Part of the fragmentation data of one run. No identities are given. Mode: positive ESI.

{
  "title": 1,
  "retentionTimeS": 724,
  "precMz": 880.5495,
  "MZ": [215.228, 217.208, 218.210, 220.214, 227.058, 266.089, 337.086, 431.117, 555.485, 811.853, 812.852, 813.858, 815.884, 878.053],
  "height": [45, 999, 120, 47, 65, 91, 52, 57, 77, 250, 78, 115, 58, 60]
}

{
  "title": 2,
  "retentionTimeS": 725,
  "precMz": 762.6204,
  "MZ": [227.056, 431.125, 431.485, 494.815, 506.516, 506.610, 548.686, 620.797, 624.701, 632.789, 685.764, 744.996, 759.806, 760.901],
  "height": [351, 340, 298, 335, 303, 346, 351, 537, 314, 999, 303, 436, 362, 276]
}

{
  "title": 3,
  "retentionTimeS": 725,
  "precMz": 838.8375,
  "MZ": [159.038, 173.162, 227.059, 292.341, 346.334, 431.115, 499.131, 524.902, 567.171, 600.796, 635.181, 703.202, 771.212, 771.856],
  "height": [163, 999, 642, 126, 145, 249, 155, 108, 137, 124, 186, 159, 139, 171]
}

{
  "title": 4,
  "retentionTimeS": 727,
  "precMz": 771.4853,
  "MZ": [108.132, 159.039, 217.065, 227.060, 257.265, 363.097, 431.118, 499.141, 519.584, 567.156, 569.170, 635.181, 637.713, 769.798],
  "height": [288, 136, 107, 999, 104, 150, 364, 249, 109, 292, 119, 148, 292, 125]
}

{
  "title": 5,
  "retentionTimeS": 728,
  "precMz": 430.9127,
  "MZ": [90.995, 159.003, 184.928, 217.136, 227.004, 228.010, 298.006, 311.363, 363.018, 428.348, 428.413, 429.277, 429.329, 429.382],
  "height": [89, 339, 83, 75, 999, 72, 84, 75, 81, 78, 78, 197, 165, 80]
}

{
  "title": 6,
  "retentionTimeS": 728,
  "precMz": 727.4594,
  "MZ": [106.091, 111.146, 227.002, 293.242, 311.375, 662.599, 685.600, 686.606, 687.607, 692.214, 725.624, 725.689, 725.783, 725.875],
  "height": [73, 72, 75, 77, 79, 92, 999, 651, 254, 77, 110, 236, 99, 92]
}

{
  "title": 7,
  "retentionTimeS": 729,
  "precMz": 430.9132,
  "MZ": [158.961, 221.142, 226.950, 227.952, 294.937, 327.180, 362.924, 386.240, 415.254, 427.202, 428.247, 428.392, 429.280, 429.319],
  "height": [244, 47, 999, 81, 123, 47, 45, 44, 100, 44, 67, 44, 97, 163]
}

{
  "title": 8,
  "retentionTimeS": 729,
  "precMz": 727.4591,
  "MZ": [134.056, 226.953, 307.159, 397.306, 592.799, 657.359, 662.441, 685.430, 686.437, 687.438, 725.510, 725.630, 725.684, 727.459],
  "height": [70, 70, 87, 68, 82, 102, 136, 815, 501, 146, 418, 81, 115, 999]
}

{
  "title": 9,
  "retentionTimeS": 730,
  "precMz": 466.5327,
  "MZ": [114.972, 149.020, 150.023, 172.170, 192.170, 270.287, 383.188, 463.300, 463.779, 464.299, 464.476, 464.516, 464.771, 466.532],
  "height": [97, 88, 110, 107, 97, 133, 109, 294, 286, 282, 116, 129, 88, 999]
}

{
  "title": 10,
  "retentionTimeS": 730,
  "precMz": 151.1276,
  "MZ": [59.965, 91.053, 94.922, 100.100, 106.067, 107.073, 120.078, 120.988, 121.094, 122.094, 134.096, 135.102, 136.106, 151.131],
  "height": [100, 77, 84, 107, 90, 107, 163, 88, 82, 119, 401, 999, 167, 355]
}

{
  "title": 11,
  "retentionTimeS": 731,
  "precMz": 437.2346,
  "MZ": [141.014, 163.003, 165.017, 199.099, 226.955, 242.287, 253.125, 282.316, 320.866, 371.167, 398.967, 434.294, 434.432, 437.235],
  "height": [49, 48, 50, 46, 50, 55, 58, 46, 48, 50, 49, 103, 53, 999]
}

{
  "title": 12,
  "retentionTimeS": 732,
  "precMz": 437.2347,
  "MZ": [149.019, 172.171, 301.172, 302.306, 321.232, 351.108, 368.966, 391.253, 406.224, 413.922, 434.284, 435.208, 435.310, 437.236],
  "height": [49, 70, 99, 52, 50, 67, 50, 58, 61, 59, 58, 102, 57, 999]
}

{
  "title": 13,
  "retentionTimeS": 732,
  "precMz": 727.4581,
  "MZ": [122.093, 222.189, 401.943, 566.908, 662.438, 663.442, 685.433, 686.438, 687.445, 723.584, 725.438, 725.513, 725.581, 727.461],
  "height": [96, 74, 71, 113, 80, 84, 739, 217, 133, 101, 71, 85, 104, 999]
}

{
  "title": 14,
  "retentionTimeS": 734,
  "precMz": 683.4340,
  "MZ": [171.060, 174.944, 185.069, 319.294, 333.151, 439.232, 459.257, 480.329, 522.576, 533.838, 545.359, 663.450, 681.344, 683.434],
  "height": [66, 68, 68, 71, 66, 70, 83, 66, 66, 78, 72, 93, 82, 999]
}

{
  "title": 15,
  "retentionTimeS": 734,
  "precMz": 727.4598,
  "MZ": [122.101, 330.302, 365.178, 495.563, 590.399, 657.371, 662.439, 685.432, 686.436, 688.463, 725.487, 725.553, 725.682, 727.460],
  "height": [83, 80, 83, 75, 74, 74, 196, 440, 231, 91, 125, 102, 93, 999]
}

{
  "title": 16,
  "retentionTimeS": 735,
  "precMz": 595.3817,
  "MZ": [175.105, 197.972, 264.262, 282.333, 296.324, 362.928, 413.225, 492.550, 511.223, 525.287, 526.294, 592.377, 593.375, 595.377],
  "height": [84, 81, 91, 91, 95, 190, 95, 119, 84, 278, 131, 111, 111, 999]
}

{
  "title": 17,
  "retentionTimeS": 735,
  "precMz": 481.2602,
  "MZ": [207.029, 217.109, 228.229, 256.258, 257.275, 338.161, 347.006, 396.327, 413.205, 441.293, 478.364, 478.433, 478.510, 481.260],
  "height": [83, 78, 71, 92, 75, 90, 81, 86, 75, 255, 71, 72, 77, 999]
}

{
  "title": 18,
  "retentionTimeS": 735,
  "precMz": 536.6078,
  "MZ": [160.969, 265.019, 265.959, 266.967, 280.305, 284.295, 284.330, 285.294, 286.313, 492.559, 507.308, 534.373, 534.588, 536.609],
  "height": [76, 65, 122, 55, 73, 146, 70, 63, 55, 68, 61, 97, 64, 999]
}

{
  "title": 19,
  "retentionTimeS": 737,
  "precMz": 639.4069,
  "MZ": [158.958, 177.097, 246.132, 265.970, 267.966, 379.186, 380.200, 382.242, 395.175, 569.305, 570.323, 636.412, 637.405, 639.406],
  "height": [99, 74, 65, 66, 70, 75, 86, 73, 125, 187, 68, 70, 431, 999]
}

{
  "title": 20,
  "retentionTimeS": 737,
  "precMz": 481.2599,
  "MZ": [184.107, 201.203, 210.119, 227.195, 228.234, 282.296, 285.180, 331.333, 345.190, 441.293, 442.299, 479.240, 479.312, 481.261],
  "height": [65, 65, 90, 67, 115, 80, 64, 67, 67, 208, 106, 102, 64, 999]
}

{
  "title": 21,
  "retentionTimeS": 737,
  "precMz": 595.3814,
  "MZ": [158.967, 184.893, 210.847, 217.103, 271.147, 323.160, 420.372, 456.842, 525.288, 526.296, 538.601, 547.360, 555.440, 595.379],
  "height": [96, 88, 89, 103, 88, 81, 91, 81, 359, 111, 101, 88, 84, 999]
}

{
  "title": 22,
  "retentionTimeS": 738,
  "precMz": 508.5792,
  "MZ": [242.275, 255.220, 257.307, 303.907, 369.211, 411.217, 441.307, 466.493, 469.361, 492.546, 505.295, 506.290, 506.559, 508.581],
  "height": [70, 63, 70, 75, 66, 67, 106, 95, 90, 82, 71, 87, 246, 999]
}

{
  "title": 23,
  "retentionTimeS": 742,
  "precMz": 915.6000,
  "MZ": [226.958, 294.939, 466.532, 494.561, 495.305, 495.568, 523.596, 659.356, 660.359, 661.353, 753.548, 754.548, 913.801, 915.597],
  "height": [61, 38, 59, 107, 42, 65, 42, 280, 66, 46, 51, 52, 40, 999]
}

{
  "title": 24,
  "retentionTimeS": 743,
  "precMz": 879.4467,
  "MZ": [232.951, 298.184, 402.193, 466.531, 494.563, 555.224, 741.882, 811.461, 811.595, 812.465, 813.454, 815.522, 877.526, 879.445],
  "height": [178, 105, 105, 201, 153, 128, 120, 999, 108, 467, 124, 122, 105, 409]
}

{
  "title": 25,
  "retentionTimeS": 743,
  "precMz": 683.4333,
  "MZ": [158.964, 221.092, 226.957, 257.102, 305.153, 347.165, 355.287, 360.243, 380.325, 426.338, 614.351, 679.540, 681.711, 683.431],
  "height": [48, 43, 54, 46, 68, 44, 45, 44, 46, 45, 103, 48, 77, 999]
}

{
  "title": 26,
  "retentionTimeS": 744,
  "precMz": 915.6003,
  "MZ": [199.136, 226.945, 467.365, 494.508, 494.564, 495.564, 497.304, 497.578, 522.594, 659.356, 660.365, 661.358, 753.539, 915.600],
  "height": [37, 59, 39, 45, 194, 61, 48, 49, 42, 174, 90, 40, 54, 999]
}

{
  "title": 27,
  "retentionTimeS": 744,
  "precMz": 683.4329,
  "MZ": [178.083, 186.127, 265.962, 279.081, 294.941, 379.162, 393.203, 437.225, 439.202, 483.373, 613.338, 614.382, 681.596, 683.433],
  "height": [44, 41, 41, 46, 49, 48, 44, 49, 46, 41, 84, 41, 44, 999]
}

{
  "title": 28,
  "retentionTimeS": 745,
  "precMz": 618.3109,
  "MZ": [315.054, 316.060, 317.053, 318.057, 333.068, 334.069, 335.065, 521.223, 522.225, 523.219, 562.249, 577.286, 578.284, 579.281],
  "height": [999, 273, 344, 98, 451, 111, 201, 679, 138, 390, 153, 473, 282, 338]
}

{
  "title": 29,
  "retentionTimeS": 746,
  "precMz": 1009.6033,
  "MZ": [158.963, 226.949, 430.920, 441.296, 461.123, 681.328, 702.867, 811.465, 812.462, 840.503, 941.621, 942.622, 943.517, 943.618],
  "height": [95, 212, 97, 108, 92, 86, 146, 126, 85, 89, 999, 592, 81, 208]
}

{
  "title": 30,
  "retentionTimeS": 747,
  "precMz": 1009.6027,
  "MZ": [226.950, 227.946, 362.925, 421.136, 702.867, 839.491, 941.173, 941.618, 942.619, 943.629, 944.636, 1007.615, 1007.957, 1009.615],
  "height": [74, 48, 52, 45, 55, 59, 67, 999, 477, 155, 60, 45, 50, 62]
}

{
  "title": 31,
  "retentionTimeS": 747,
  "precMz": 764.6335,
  "MZ": [144.077, 340.281, 341.285, 349.127, 494.394, 508.397, 550.443, 577.503, 593.491, 622.508, 635.504, 709.629, 761.533, 764.638],
  "height": [84, 668, 130, 87, 172, 85, 140, 89, 100, 105, 242, 94, 92, 999]
}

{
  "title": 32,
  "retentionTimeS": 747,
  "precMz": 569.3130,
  "MZ": [126.061, 158.961, 226.951, 256.267, 257.268, 361.148, 362.927, 520.695, 522.569, 566.572, 566.617, 567.293, 567.582, 569.315],
  "height": [103, 263, 437, 88, 95, 93, 290, 93, 157, 123, 157, 133, 194, 999]
}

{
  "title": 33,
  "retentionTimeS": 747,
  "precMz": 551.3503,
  "MZ": [195.057, 239.104, 255.293, 268.296, 298.350, 392.210, 481.264, 482.267, 484.272, 508.538, 509.565, 549.169, 549.392, 551.354],
  "height": [85, 94, 94, 87, 92, 88, 240, 177, 85, 126, 100, 100, 122, 999]
}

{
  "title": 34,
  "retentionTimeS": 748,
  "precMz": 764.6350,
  "MZ": [226.948, 340.279, 341.281, 342.298, 494.374, 550.444, 551.444, 576.492, 592.495, 623.504, 634.505, 746.624, 762.879, 764.634],
  "height": [72, 454, 49, 49, 47, 88, 49, 48, 79, 75, 49, 62, 49, 999]
}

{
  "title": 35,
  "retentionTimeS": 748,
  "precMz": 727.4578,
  "MZ": [209.038, 226.947, 469.269, 494.557, 497.306, 557.068, 582.523, 657.359, 685.440, 686.436, 724.572, 725.513, 725.671, 727.459],
  "height": [104, 115, 80, 85, 132, 85, 111, 107, 388, 108, 96, 330, 91, 999]
}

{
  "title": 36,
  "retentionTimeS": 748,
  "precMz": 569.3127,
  "MZ": [158.963, 226.948, 228.956, 289.108, 291.200, 362.922, 421.249, 430.914, 495.221, 522.557, 566.370, 566.630, 567.401, 569.312],
  "height": [241, 261, 100, 86, 83, 252, 91, 260, 81, 174, 103, 81, 91, 999]
}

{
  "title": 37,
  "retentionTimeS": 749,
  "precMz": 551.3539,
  "MZ": [123.037, 199.094, 215.087, 282.318, 384.654, 400.283, 481.264, 485.296, 497.353, 528.008, 548.305, 549.470, 549.601, 551.352],
  "height": [77, 142, 80, 117, 81, 109, 214, 85, 80, 88, 78, 86, 78, 999]
}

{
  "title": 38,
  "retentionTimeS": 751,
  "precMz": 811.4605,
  "MZ": [226.952, 401.938, 495.555, 555.221, 556.219, 583.253, 584.260, 605.902, 639.876, 744.609, 746.618, 747.626, 809.673, 811.460],
  "height": [49, 49, 49, 201, 61, 185, 43, 53, 49, 93, 43, 57, 46, 999]
}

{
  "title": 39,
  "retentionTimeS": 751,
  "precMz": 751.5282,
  "MZ": [202.133, 226.950, 305.143, 466.528, 469.277, 523.324, 658.543, 683.435, 709.375, 710.372, 711.365, 747.641, 747.840, 751.534],
  "height": [105, 173, 107, 122, 243, 120, 109, 115, 147, 130, 115, 156, 117, 999]
}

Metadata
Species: Cyanobacteria
Instrument: maXis
Preparation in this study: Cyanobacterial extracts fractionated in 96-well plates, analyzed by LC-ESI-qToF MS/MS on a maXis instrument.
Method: LC-ESI-qToF MS/MS, maXis
Study: Cyanobacteria
